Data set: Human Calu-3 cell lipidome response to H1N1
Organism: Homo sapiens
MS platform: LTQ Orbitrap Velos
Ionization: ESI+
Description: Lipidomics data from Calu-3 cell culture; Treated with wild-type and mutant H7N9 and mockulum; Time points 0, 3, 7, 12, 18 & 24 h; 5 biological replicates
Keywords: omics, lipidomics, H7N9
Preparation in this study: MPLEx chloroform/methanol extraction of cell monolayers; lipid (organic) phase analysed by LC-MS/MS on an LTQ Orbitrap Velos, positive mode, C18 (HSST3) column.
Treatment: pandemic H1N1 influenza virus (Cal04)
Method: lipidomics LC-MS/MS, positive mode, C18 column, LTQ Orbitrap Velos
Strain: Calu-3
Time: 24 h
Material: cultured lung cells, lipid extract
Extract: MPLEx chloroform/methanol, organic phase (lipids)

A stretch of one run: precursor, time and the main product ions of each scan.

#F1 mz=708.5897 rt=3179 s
<mz>183.985 185.057 186.086</mz>
<I>100.00 30.52 20.17</I>

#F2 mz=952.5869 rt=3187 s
<mz>758.780 952.586 281.277 692.549 934.635 854.330 637.773 628.352 605.682 475.686 610.650 646.431 427.486 621.703</mz>
<I>100.00 87.16 70.21 49.58 48.36 39.14 36.84 34.47 33.74 30.22 29.86 29.71 27.66 27.27</I>

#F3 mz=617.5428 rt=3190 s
<mz>341.301 95.084 109.100 617.542 123.115 97.100 121.100 111.116 161.130 97.064 137.131 395.309 135.115 107.084</mz>
<I>100.00 80.47 56.45 48.39 26.27 23.21 18.90 17.36 17.08 16.00 12.44 12.00 11.43 11.42</I>

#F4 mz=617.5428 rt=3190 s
<mz>341.346 259.252 599.552 342.120 293.149 265.304 543.682</mz>
<I>100.00 11.13 5.48 4.85 4.78 4.35 4.06</I>

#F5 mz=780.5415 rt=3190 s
<mz>597.478 146.980 721.469 575.496 780.542 184.071</mz>
<I>100.00 81.79 48.71 37.23 26.07 18.58</I>

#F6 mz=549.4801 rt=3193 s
<mz>95.085 549.481 109.100 121.100 135.115 97.100 123.115 111.116 149.131 137.131 93.069 237.218 107.084 211.203</mz>
<I>100.00 78.12 62.06 43.26 41.65 39.43 38.82 22.40 18.60 18.41 14.93 13.11 11.94 10.44</I>

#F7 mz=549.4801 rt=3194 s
<mz>493.416 123.083 239.277 237.207 122.160 531.553 125.031 134.967 491.359 293.320 476.489 219.204 278.309 429.746</mz>
<I>100.00 62.54 38.53 37.98 37.80 30.91 25.83 23.67 22.29 21.96 21.54 20.92 19.33 18.95</I>

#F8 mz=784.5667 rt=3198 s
<mz>184.039 185.028 186.044 725.519</mz>
<I>100.00 37.40 11.60 10.27</I>

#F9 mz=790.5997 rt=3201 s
<mz>610.685 184.066 628.608 262.252 731.761 506.363 746.526 598.573 692.435 652.534 507.243 502.422 612.199 772.620</mz>
<I>100.00 75.83 43.68 39.67 17.40 12.41 7.99 6.82 5.11 5.11 4.61 4.41 3.60 3.37</I>

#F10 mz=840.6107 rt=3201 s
<mz>655.578 780.641 699.616 822.653 781.575 184.074 653.540 476.412 823.518 483.651 504.484 478.371 742.710 459.439</mz>
<I>100.00 42.60 41.55 36.60 24.06 17.81 9.76 7.21 7.20 7.02 6.48 4.99 4.66 3.18</I>

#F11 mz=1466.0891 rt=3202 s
<mz>733.587 732.590 734.593 759.600 706.570 758.592 746.561 707.597 747.603 760.571 916.673 748.701 1406.004 943.682</mz>
<I>100.00 85.94 29.03 23.19 20.32 20.31 16.47 15.82 14.51 8.51 6.70 6.21 5.61 5.49</I>

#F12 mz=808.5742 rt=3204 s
<mz>184.075 646.608 790.969 776.512 628.750 457.546 544.351 198.017 496.364 570.711 249.223 745.829 597.609</mz>
<I>100.00 21.06 11.51 11.47 8.67 8.46 7.24 6.96 6.82 6.54 6.28 4.68 3.84</I>

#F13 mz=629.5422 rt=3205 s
<mz>629.542 341.301 95.084 109.100 121.100 93.069 107.084 123.115 97.100 135.115 205.192 271.239 267.265 137.131</mz>
<I>100.00 60.25 19.35 14.54 12.13 11.58 9.71 9.41 8.70 7.70 6.96 6.28 5.79 5.38</I>

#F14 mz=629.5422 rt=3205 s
<mz>341.267 345.300 271.182 611.728 555.577 339.374 342.209 163.147 343.354 267.284</mz>
<I>100.00 14.73 8.86 4.26 4.12 4.06 3.99 3.46 3.20 3.05</I>

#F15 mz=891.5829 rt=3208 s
<mz>873.147 631.774 599.440 828.827 671.502 665.331 212.991 831.726 832.616 884.256 760.870 455.211 706.625 581.211</mz>
<I>100.00 63.67 51.37 39.06 34.47 29.64 21.58 19.60 18.91 16.93 15.91 13.72 12.13 11.77</I>

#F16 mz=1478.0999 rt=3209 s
<mz>758.620 720.600 759.650 718.634 772.678 942.650 760.681 943.699 719.619 734.636 732.623 941.752 717.660 746.757</mz>
<I>100.00 80.03 18.29 14.58 14.31 13.23 11.38 11.31 11.07 9.78 9.46 9.28 8.31 5.06</I>

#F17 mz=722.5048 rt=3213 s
<mz>184.071 266.281 185.075 91.053 119.084 93.069 131.084 95.085 129.053 359.254 105.069 117.068 364.257 107.084</mz>
<I>100.00 28.56 19.57 17.42 15.05 14.97 14.73 14.07 12.03 11.89 11.81 11.22 10.53 10.18</I>

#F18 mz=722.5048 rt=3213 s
<mz>364.246 598.525 359.234 704.558 184.000 597.637 362.301</mz>
<I>100.00 40.50 30.91 13.92 9.48 5.59 5.31</I>

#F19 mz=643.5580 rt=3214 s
<mz>643.557 95.085 109.100 93.069 121.100 107.084 97.100 123.115 135.115 191.177 105.069 91.053 111.116 149.131</mz>
<I>100.00 50.93 39.09 34.72 28.86 25.59 19.31 18.92 18.91 16.85 11.01 10.39 9.74 8.09</I>

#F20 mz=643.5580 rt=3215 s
<mz>359.260 341.349 285.209 191.066 267.305 303.157 569.609 323.261 229.201 203.080 231.145 173.017 249.273 587.624</mz>
<I>100.00 86.20 37.56 23.94 18.88 15.85 14.21 10.54 9.38 7.95 7.87 6.66 6.59 6.44</I>

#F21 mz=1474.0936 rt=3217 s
<mz>716.585 758.575 759.600 772.644 715.578 714.588 732.559 941.709 742.738 730.600 1415.185 760.626 899.676 773.795</mz>
<I>100.00 88.96 27.66 19.62 18.81 18.65 13.38 12.56 12.41 11.22 5.82 4.83 4.70 3.67</I>

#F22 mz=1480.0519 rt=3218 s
<mz>759.704 721.575 720.602 758.620 760.612 722.626 735.677 773.669 734.679 772.642 1420.179 942.744 746.743 747.726</mz>
<I>100.00 79.20 69.87 68.16 20.83 17.81 13.61 13.02 10.70 10.50 8.40 6.42 4.87 4.76</I>

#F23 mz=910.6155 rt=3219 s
<mz>851.616 650.562 892.902 283.072 899.582 429.222 563.624 822.641 492.442 646.868 865.687 770.540 443.251 367.341</mz>
<I>100.00 86.87 83.98 64.45 62.30 39.40 27.47 24.95 24.34 22.57 20.92 20.02 19.58 19.46</I>

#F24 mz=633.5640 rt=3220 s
<mz>633.564 95.084 109.100 96.088 123.115 97.100 110.103 121.100 124.118 135.115 93.069 107.084 137.130 111.116</mz>
<I>100.00 77.44 44.34 27.93 23.57 22.86 19.92 15.56 12.10 11.28 10.38 9.99 9.92 8.75</I>

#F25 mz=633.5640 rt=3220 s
<mz>348.366 347.301 349.275 292.302 559.708 577.700 267.269 268.235 291.199 274.334 293.272 265.155 221.256 175.123</mz>
<I>100.00 97.36 89.95 61.90 32.44 31.29 28.42 27.70 23.32 22.00 20.71 17.08 16.80 16.64</I>

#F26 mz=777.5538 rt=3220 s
<mz>184.071 185.075 502.322 478.327 186.074 124.997 285.932 92.914 164.084 524.144 212.170 123.910</mz>
<I>100.00 19.89 11.68 5.69 5.24 5.13 4.35 3.63 3.51 3.40 3.33 3.13</I>

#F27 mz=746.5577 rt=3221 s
<mz>184.119 622.661 621.423 249.084 506.454 339.377</mz>
<I>100.00 24.44 9.79 7.93 6.23 3.53</I>

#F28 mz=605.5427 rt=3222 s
<mz>605.542 95.084 109.100 97.100 265.249 123.115 111.115 121.100 135.115 149.131 137.131 267.265 247.239 151.146</mz>
<I>100.00 53.76 36.30 25.56 20.64 17.65 13.90 13.68 13.21 8.14 7.89 7.63 7.14 5.31</I>

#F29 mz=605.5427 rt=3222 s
<mz>265.230 267.244 321.353 531.580 247.243 151.149 135.078 341.283 137.080 165.125 575.442 149.178 303.365 549.605</mz>
<I>100.00 41.28 38.90 22.66 15.81 8.41 8.29 7.53 5.86 5.72 5.42 5.34 5.13 4.01</I>

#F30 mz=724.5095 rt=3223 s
<mz>366.257 599.471 626.648 600.610 360.345 365.406 364.298 706.729 359.327 601.683 681.677 597.531 478.349 598.670</mz>
<I>100.00 50.86 49.52 42.86 38.64 34.99 31.81 24.73 21.02 15.28 12.43 11.61 9.64 9.44</I>

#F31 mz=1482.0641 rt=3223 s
<mz>721.641 760.625 759.695 722.652 720.662 758.656 761.638 723.687 736.731 773.745 735.697 716.726 762.576 774.851</mz>
<I>100.00 92.19 84.77 82.13 51.17 37.70 37.40 36.82 18.55 14.16 12.82 12.38 10.93 8.68</I>

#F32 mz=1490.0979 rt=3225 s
<mz>758.581 732.565 772.574 746.642 1431.023 915.697 759.690 941.664 730.676</mz>
<I>100.00 92.04 14.50 11.31 5.80 5.59 4.60 4.21 3.07</I>

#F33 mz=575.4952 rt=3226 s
<mz>95.085 121.100 135.115 575.496 109.100 97.100 149.131 123.115 111.116 107.084 93.069 237.218 265.249 137.131</mz>
<I>100.00 86.18 80.81 77.64 60.94 50.24 36.91 33.52 30.37 29.27 28.96 25.56 23.16 20.57</I>

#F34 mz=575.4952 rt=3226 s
<mz>265.301 237.180 263.231 294.195 502.777 459.262 148.973 321.398 389.445 163.107 390.440 336.859 335.024 501.689</mz>
<I>100.00 65.19 52.25 23.58 21.94 15.13 13.42 12.61 12.59 12.57 11.93 11.79 11.77 11.08</I>

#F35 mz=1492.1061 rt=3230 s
<mz>759.592 733.600 758.589 732.589 747.597 760.634 773.608 734.586 746.602 1432.148 772.634 942.661 915.804 916.703</mz>
<I>100.00 88.18 84.42 82.57 16.55 16.32 15.04 13.02 11.18 11.06 10.41 5.48 4.22 4.19</I>

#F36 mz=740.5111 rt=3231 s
<mz>184.071 313.270 599.496 95.085 203.177 119.084 109.100 133.100 91.053 330.275 105.069 239.234 93.069 367.280</mz>
<I>100.00 55.13 40.11 11.93 9.26 8.07 7.45 6.29 6.16 5.66 5.55 5.39 4.60 4.49</I>

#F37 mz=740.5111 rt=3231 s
<mz>184.088 599.559 696.573 605.867 697.457 598.446 457.276 456.307 616.568 500.197 484.368 680.806 722.708 550.148</mz>
<I>100.00 64.99 45.87 37.45 28.81 27.42 25.88 16.48 15.15 13.89 13.09 12.96 12.70 12.52</I>

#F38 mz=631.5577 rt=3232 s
<mz>631.557 95.084 109.100 123.115 97.100 121.100 135.115 137.131 111.116 107.084 267.265 93.069 291.265 175.146</mz>
<I>100.00 63.62 45.97 23.72 18.73 16.86 11.57 11.25 10.08 8.91 8.51 7.20 6.66 5.27</I>

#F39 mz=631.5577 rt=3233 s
<mz>631.551 347.364 341.363 291.233 267.194 273.257 557.571 293.255 175.219 189.173 265.280 329.361 263.177 135.171</mz>
<I>100.00 39.04 23.47 18.57 15.43 15.04 12.92 6.67 5.87 5.84 5.36 4.98 4.70 4.34</I>

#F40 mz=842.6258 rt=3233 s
<mz>184.052 824.898 714.904 506.591 688.378 744.872 659.824 478.434 760.689</mz>
<I>100.00 25.61 10.35 8.48 4.50 3.85 3.77 3.50 3.07</I>

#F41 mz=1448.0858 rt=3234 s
<mz>758.598 690.590 772.618 704.677 941.664 1389.110 873.765</mz>
<I>100.00 73.29 13.75 9.62 8.62 4.90 4.58</I>

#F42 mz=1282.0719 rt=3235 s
<mz>701.138 1265.079 801.195 601.057 673.004 758.606 573.101 773.076 674.415</mz>
<I>100.00 49.32 18.05 13.72 13.49 6.42 5.89 4.67 3.73</I>

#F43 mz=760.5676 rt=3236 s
<mz>184.013 184.984 185.968</mz>
<I>100.00 30.62 12.13</I>

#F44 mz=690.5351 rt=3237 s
<mz>184.093 451.395 450.334 673.638 509.802 565.425 185.165 462.294 166.084</mz>
<I>100.00 11.19 11.02 7.93 7.04 4.26 4.09 4.00 3.23</I>

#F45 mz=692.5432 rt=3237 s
<mz>649.631 648.601 647.616 353.426 410.429 630.702 184.063 243.118 252.318 352.373 672.477 428.505 524.140 295.985</mz>
<I>100.00 79.28 74.77 66.91 57.62 54.33 52.84 51.52 35.05 32.28 31.24 24.64 23.15 20.39</I>

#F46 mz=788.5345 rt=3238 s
<mz>184.071 185.075 186.075 603.529 187.079</mz>
<I>100.00 24.29 22.56 6.37 5.44</I>

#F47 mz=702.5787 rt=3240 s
<mz>522.517 184.071 284.291 256.260 266.281 302.301 504.506</mz>
<I>100.00 79.54 32.28 14.36 13.09 10.02 6.21</I>

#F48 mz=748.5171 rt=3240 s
<mz>624.576 623.542 184.140 185.185 563.854 390.284 538.454 626.013</mz>
<I>100.00 61.47 32.37 10.64 6.00 5.52 4.62 4.12</I>

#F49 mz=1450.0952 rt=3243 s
<mz>759.625 758.629 691.589 690.598 760.587 692.604 773.717 1390.115 772.653 704.563 705.647 942.714 941.772 1391.168</mz>
<I>100.00 79.05 77.00 70.80 19.80 17.22 15.21 10.67 10.11 8.79 7.59 5.91 4.94 3.85</I>

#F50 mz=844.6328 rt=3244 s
<mz>184.059 185.098 264.307 520.604 564.369 690.467 580.355 603.805 747.033 810.630 475.097 825.839 489.279 826.669</mz>
<I>100.00 27.15 24.22 16.65 14.75 12.43 9.53 9.53 8.77 8.59 8.25 8.12 6.73 6.30</I>

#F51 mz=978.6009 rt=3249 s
<mz>667.761 483.191 903.371 507.369 916.857 718.600 636.692 959.781 960.923 765.637 637.656 784.761 878.000 396.217</mz>
<I>100.00 73.19 66.72 53.59 53.32 44.37 44.13 40.24 39.26 37.71 34.23 31.08 29.64 24.95</I>

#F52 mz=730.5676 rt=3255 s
<mz>184.091 292.353 671.660 294.273 712.552</mz>
<I>100.00 32.15 10.00 6.76 3.77</I>

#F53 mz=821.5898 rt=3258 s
<mz>184.071 185.075 186.075 765.376 638.421</mz>
<I>100.00 20.89 10.63 10.21 6.09</I>

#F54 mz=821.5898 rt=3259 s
<mz>765.394 638.545 184.116 766.502 763.629 762.557 639.680 185.133 812.872 709.431 716.572 697.368 734.579 386.401</mz>
<I>100.00 53.32 43.86 39.90 35.36 28.56 26.89 15.55 12.04 11.43 11.13 9.71 9.39 9.27</I>

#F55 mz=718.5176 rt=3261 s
<mz>184.023 377.259 619.701 186.208 644.743 341.349 641.773 451.414 534.411 158.113 394.984 298.195</mz>
<I>100.00 19.52 18.47 16.72 13.29 13.26 11.71 11.38 6.70 5.23 5.18 4.90</I>

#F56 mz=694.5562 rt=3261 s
<mz>184.071 185.075 186.075</mz>
<I>100.00 26.15 11.83</I>

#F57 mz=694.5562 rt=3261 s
<mz>184.013 184.990 186.087 651.513 597.444 632.599 456.442 666.342 437.313 539.228 570.508</mz>
<I>100.00 29.61 16.88 8.75 5.87 5.75 5.42 5.35 5.00 4.29 3.76</I>

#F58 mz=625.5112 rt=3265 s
<mz>95.085 91.053 119.084 121.100 93.069 105.069 109.100 339.285 135.115 133.100 107.084 97.100 131.084 203.177</mz>
<I>100.00 72.90 62.40 61.18 56.45 55.47 50.63 50.44 44.34 41.80 39.89 29.47 24.87 19.89</I>

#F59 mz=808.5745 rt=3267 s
<mz>184.056 749.560 628.699 646.729 526.485 625.526 801.082 527.458 791.719 522.187 308.707</mz>
<I>100.00 55.08 33.89 17.49 8.52 6.93 3.66 3.43 3.10 3.08 3.01</I>

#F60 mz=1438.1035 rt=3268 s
<mz>692.619 746.643 760.614 747.607 929.685 706.635 691.730 690.666 1379.206 746.017</mz>
<I>100.00 78.96 16.14 11.60 11.44 11.03 9.72 7.64 4.32 3.14</I>

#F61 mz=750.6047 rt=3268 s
<mz>184.071 186.075 185.074 187.079</mz>
<I>100.00 35.18 32.96 7.02</I>

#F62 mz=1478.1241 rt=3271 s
<mz>693.589 692.599 785.614 784.616 786.570 694.667 799.661 798.638 968.685 707.616 706.632 746.574 967.677 1418.149</mz>
<I>100.00 93.21 83.11 67.63 19.74 16.39 15.78 14.38 13.78 9.99 9.97 9.49 8.26 7.89</I>

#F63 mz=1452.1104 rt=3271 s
<mz>693.587 692.587 759.621 758.573 760.602 694.599 773.659 942.729 772.786 706.632 707.696 941.738 1392.075 774.695</mz>
<I>100.00 90.04 73.24 58.45 18.47 18.36 13.59 13.13 13.11 12.83 10.17 8.25 7.70 4.68</I>

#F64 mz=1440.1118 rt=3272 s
<mz>693.603 692.605 747.603 746.636 694.581 748.614 761.692 707.584 930.724 760.637 706.607 1380.071 929.667 1381.174</mz>
<I>100.00 92.77 77.73 57.13 17.71 17.35 14.09 12.83 12.44 11.94 8.81 8.21 7.81 4.44</I>

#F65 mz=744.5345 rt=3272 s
<mz>184.071 603.518 185.074 186.075</mz>
<I>100.00 16.31 11.90 3.03</I>

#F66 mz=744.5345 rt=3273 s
<mz>603.599 184.027 602.578 601.686 185.140</mz>
<I>100.00 34.08 20.63 8.37 4.45</I>

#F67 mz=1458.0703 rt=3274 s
<mz>766.654 692.616 742.617 693.656 767.680 716.597 743.590 717.626 601.565 781.668 706.596 1400.133 602.596 575.600</mz>
<I>100.00 71.83 69.78 56.25 43.92 35.52 31.67 26.81 17.16 16.50 15.50 14.82 13.93 13.26</I>

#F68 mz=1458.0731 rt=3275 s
<mz>692.616 766.617 742.629 716.679 768.852 601.597 780.639 690.693 575.591 1399.188 767.418 730.720 765.916 851.729</mz>
<I>100.00 92.24 79.88 60.21 28.64 26.15 22.84 18.42 13.34 11.60 7.59 7.26 6.73 6.51</I>

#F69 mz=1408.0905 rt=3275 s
<mz>692.592 716.605 730.677 706.564 899.644 1349.198 875.623 717.650</mz>
<I>100.00 66.94 13.28 10.99 8.80 4.86 4.79 4.20</I>

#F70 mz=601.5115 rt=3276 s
<mz>601.512 95.085 109.100 121.100 135.115 123.115 265.249 97.100 149.131 263.234 93.069 107.084 137.131 163.146</mz>
<I>100.00 63.53 42.41 34.06 29.91 25.66 22.41 20.79 17.41 16.91 16.54 14.70 11.47 11.14</I>

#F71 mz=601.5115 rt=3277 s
<mz>265.317 319.278 263.274 527.539 321.263 247.297 149.141 163.157 245.127 545.547 177.185 161.103 175.217 509.572</mz>
<I>100.00 71.36 62.43 29.67 23.44 16.00 15.37 14.90 12.15 11.67 11.03 8.52 8.02 7.75</I>

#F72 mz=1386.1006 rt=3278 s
<mz>693.601 692.615 694.596 707.602 706.618 876.663 875.763 708.593 877.692 1326.039</mz>
<I>100.00 76.46 28.76 14.33 11.43 9.55 5.46 4.84 4.20 4.05</I>

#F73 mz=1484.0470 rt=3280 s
<mz>601.556 742.527 692.584 791.599 790.560 693.612 792.679 694.625 768.660 804.589 974.839 805.578</mz>
<I>100.00 76.03 28.96 20.23 19.67 19.06 16.10 6.76 4.52 3.95 3.23 3.23</I>

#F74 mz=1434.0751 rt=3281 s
<mz>742.620 716.604 692.607 717.609 718.585 756.639 706.711 925.747 731.564 1375.190 732.634 741.716 743.585 730.571</mz>
<I>100.00 80.57 77.34 62.35 46.00 17.98 17.55 11.12 10.52 10.04 8.45 8.07 7.67 7.36</I>

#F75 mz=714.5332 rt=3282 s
<mz>655.459 509.486 714.532 146.980 184.071 531.468</mz>
<I>100.00 40.26 27.22 22.89 14.37 10.82</I>

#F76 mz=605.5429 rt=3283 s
<mz>605.543 95.085 109.100 97.100 265.249 121.100 135.115 123.115 111.116 149.130 247.239 267.265 137.131 151.146</mz>
<I>100.00 45.07 31.01 24.10 22.12 20.02 19.27 16.94 15.11 9.67 8.50 8.39 8.33 5.39</I>

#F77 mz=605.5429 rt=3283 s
<mz>265.241 267.201 247.183 531.526 266.247 321.239 249.274 268.310 341.319 322.368 325.321 135.083 165.195 532.633</mz>
<I>100.00 48.22 27.71 18.44 18.25 17.02 10.05 9.55 7.85 7.57 6.96 6.50 4.81 4.75</I>

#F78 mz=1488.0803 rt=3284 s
<mz>772.642 742.703 716.725 704.674 784.597 746.695 730.715 692.668 967.647 758.692 1429.125 693.586 796.657 786.756</mz>
<I>100.00 72.31 62.50 47.80 36.67 32.23 30.88 24.79 18.38 15.41 14.89 13.06 12.96 12.38</I>

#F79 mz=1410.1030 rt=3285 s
<mz>692.624 693.659 717.641 718.643 716.611 694.654 706.626 731.639 707.697 900.728 730.636 899.719 1350.202 732.649</mz>
<I>100.00 72.80 52.29 44.56 43.87 13.71 11.44 10.81 10.72 7.45 6.89 6.49 5.84 5.80</I>

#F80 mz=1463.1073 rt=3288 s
<mz>692.593 772.577 746.618 717.597 747.604 716.587 718.604 786.601 706.666 748.596 760.626 955.646 758.644 1405.137</mz>
<I>100.00 76.90 60.21 52.88 51.12 47.07 31.47 19.36 13.55 12.09 10.55 9.77 8.86 8.66</I>

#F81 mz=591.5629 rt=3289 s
<mz>95.085 97.100 121.100 135.115 109.100 265.249 111.116 123.115 149.130 247.239 323.293 99.116 107.084 151.146</mz>
<I>100.00 69.29 63.67 59.62 59.57 46.41 36.28 28.74 28.27 27.54 21.20 17.15 16.71 12.49</I>

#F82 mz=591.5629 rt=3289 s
<mz>591.555 253.266 309.361 265.299 169.110 323.234 251.196 183.135 281.243 517.620 351.383 141.179 535.411 193.159</mz>
<I>100.00 31.69 29.69 24.04 12.12 11.28 10.47 9.91 9.23 8.36 6.70 6.63 5.93 5.65</I>

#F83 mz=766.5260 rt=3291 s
<mz>184.071 339.285 625.511 95.084 119.084 203.177 121.100 265.249 109.100</mz>
<I>100.00 26.27 23.35 5.05 4.52 4.42 4.23 4.02 3.38</I>

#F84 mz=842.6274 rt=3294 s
<mz>184.009 657.736 656.688 701.673 655.548 824.685 462.518 783.524 281.142 736.069 825.616 782.856 741.247 784.247</mz>
<I>100.00 72.56 30.30 30.25 21.74 16.54 11.84 10.60 9.90 8.27 7.40 6.96 6.74 5.92</I>

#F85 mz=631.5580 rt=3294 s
<mz>95.084 341.301 109.100 631.557 123.115 97.100 121.100 161.130 135.115 107.084 97.064 111.115 137.131 133.100</mz>
<I>100.00 98.83 67.58 66.70 34.35 34.20 25.44 17.00 16.72 16.08 15.00 14.95 14.28 13.12</I>

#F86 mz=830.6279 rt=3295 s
<mz>647.837 771.608 184.111 769.017 470.402 440.274 510.133 805.024 494.342 341.409 772.224 172.163 475.464 424.118</mz>
<I>100.00 87.96 52.51 35.19 34.05 31.50 29.82 28.99 28.11 23.23 22.96 22.03 20.10 19.97</I>

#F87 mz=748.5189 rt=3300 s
<mz>364.237 385.272 730.530 184.018</mz>
<I>100.00 38.62 15.71 6.60</I>

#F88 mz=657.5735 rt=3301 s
<mz>657.572 95.084 93.069 109.100 121.100 107.084 135.115 123.115 97.100 205.192 91.053 105.069 111.115 137.131</mz>
<I>100.00 49.63 36.50 34.18 29.93 28.47 24.29 20.12 18.76 15.73 11.66 11.56 10.77 8.61</I>

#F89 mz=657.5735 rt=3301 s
<mz>373.265 341.268 299.292 355.359 205.137 345.147 317.329 185.052 231.246 147.102 271.330 261.213 195.041 283.291</mz>
<I>100.00 75.89 51.92 23.28 20.26 17.80 17.74 13.68 13.54 13.53 13.14 12.65 12.55 12.04</I>

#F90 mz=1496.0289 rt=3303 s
<mz>748.534 364.255 970.901 385.301 607.602 730.568</mz>
<I>100.00 17.31 13.88 11.43 7.06 4.36</I>

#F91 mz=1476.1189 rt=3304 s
<mz>718.617 692.579 758.619 784.595 759.607 717.585 798.607 772.601 716.571 967.681 732.692 706.638 941.664 1417.164</mz>
<I>100.00 94.29 84.77 77.73 22.72 19.35 18.66 18.33 17.29 12.62 12.38 11.90 11.27 11.04</I>
